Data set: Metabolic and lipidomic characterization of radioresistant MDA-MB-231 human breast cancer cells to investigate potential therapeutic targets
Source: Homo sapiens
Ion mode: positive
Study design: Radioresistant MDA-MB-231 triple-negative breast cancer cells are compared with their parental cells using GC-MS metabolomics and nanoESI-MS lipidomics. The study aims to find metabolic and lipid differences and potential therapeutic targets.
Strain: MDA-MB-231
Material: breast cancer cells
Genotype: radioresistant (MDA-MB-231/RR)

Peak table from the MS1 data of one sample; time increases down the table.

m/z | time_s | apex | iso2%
822.2 | 3 | 2.1e4 | -
677.3 | 3 | 1.9e4 | -
1127.7 | 3 | 1.8e4 | -
504.6 | 3 | 1.7e4 | -
579.2 | 3 | 2.2e4 | -
846.6 | 3 | 1.8e4 | -
824.9 | 3 | 2.6e4 | -
1014.7 | 3 | 2.3e4 | -
590.9 | 3 | 2.1e4 | -
564.0 | 3 | 1.9e4 | -
1009.5 | 3 | 2.7e4 | -
591.8 | 3 | 2.2e4 | -
850.3 | 3 | 1.9e4 | -
775.5 | 3 | 2.8e4 | -
766.3 | 3 | 2.3e4 | -
613.3 | 3 | 2.2e4 | -
1036.2 | 3 | 2.1e4 | -
1009.6 | 4 | 2.9e4 | -
998.7 | 4 | 2.5e4 | -
575.9 | 4 | 2.1e4 | -
987.8 | 4 | 2.2e4 | -
778.3 | 4 | 1.7e4 | -
504.6 | 4 | 2.0e4 | -
706.5 | 4 | 2.0e4 | -
808.4 | 4 | 2.0e4 | -
1039.2 | 4 | 1.9e4 | -
521.8 | 4 | 1.8e4 | -
685.1 | 4 | 2.6e4 | -
615.3 | 4 | 2.1e4 | -
627.1 | 4 | 2.1e4 | -
1020.3 | 4 | 2.0e4 | -
1055.5 | 4 | 1.9e4 | -
759.5 | 4 | 2.6e4 | -
1016.6 | 4 | 2.2e4 | -
721.5 | 4 | 2.2e4 | -
592.2 | 4 | 2.2e4 | -
735.4 | 4 | 1.8e4 | -
721.7 | 4 | 1.7e4 | -
785.7 | 4 | 2.6e4 | -
832.0 | 4 | 2.3e4 | -
776.3 | 4 | 1.8e4 | -
799.6 | 4 | 2.5e4 | -
744.5 | 4 | 2.3e4 | -
896.3 | 4 | 2.1e4 | -
843.2 | 4 | 2.0e4 | -
1038.5 | 4 | 1.9e4 | -
766.4 | 4 | 1.8e4 | -
785.2 | 5 | 3.4e4 | -
746.5 | 5 | 3.0e4 | -
783.6 | 5 | 2.9e4 | -
810.5 | 5 | 2.6e4 | -
563.2 | 5 | 2.6e4 | -
799.2 | 5 | 2.1e4 | -
768.0 | 5 | 1.9e4 | -
835.9 | 5 | 1.9e4 | -
1035.5 | 5 | 2.8e4 | -
684.1 | 5 | 2.2e4 | -
796.2 | 5 | 2.2e4 | -
638.8 | 5 | 1.9e4 | -
641.1 | 5 | 1.9e4 | -
563.0 | 5 | 3.1e4 | -
578.6 | 5 | 3.1e4 | -
817.2 | 5 | 2.9e4 | -
564.3 | 5 | 2.1e4 | -
814.3 | 5 | 1.8e4 | -
1056.9 | 5 | 1.7e4 | -
756.6 | 5 | 1.9e4 | -
584.6 | 5 | 2.0e4 | -
622.5 | 5 | 1.9e4 | -
1033.5 | 5 | 1.9e4 | -
610.9 | 5 | 3.4e4 | -
789.5 | 5 | 2.9e4 | -
985.3 | 5 | 2.5e4 | -
733.1 | 5 | 1.8e4 | -
1040.8 | 5 | 1.7e4 | -
563.4 | 5 | 2.5e4 | -
718.4 | 5 | 2.3e4 | -
895.2 | 5 | 2.3e4 | -
585.1 | 5 | 2.3e4 | -
721.0 | 5 | 2.1e4 | -
750.4 | 5 | 2.0e4 | -
792.5 | 5 | 2.0e4 | -
897.1 | 5 | 1.8e4 | -
632.5 | 5 | 1.7e4 | -
577.1 | 5 | 2.2e4 | -
719.9 | 5 | 2.2e4 | -
627.1 | 5 | 1.8e4 | -
820.4 | 6 | 2.4e4 | -
641.5 | 6 | 2.2e4 | -
810.6 | 6 | 2.2e4 | -
812.4 | 6 | 2.0e4 | -
823.3 | 6 | 2.2e4 | -
704.1 | 6 | 1.9e4 | -
984.9 | 6 | 1.9e4 | -
792.8 | 6 | 1.7e4 | -
808.6 | 6 | 2.6e4 | -
721.4 | 6 | 2.5e4 | -
623.9 | 6 | 1.9e4 | -
593.6 | 6 | 1.8e4 | -
1034.6 | 6 | 1.7e4 | -
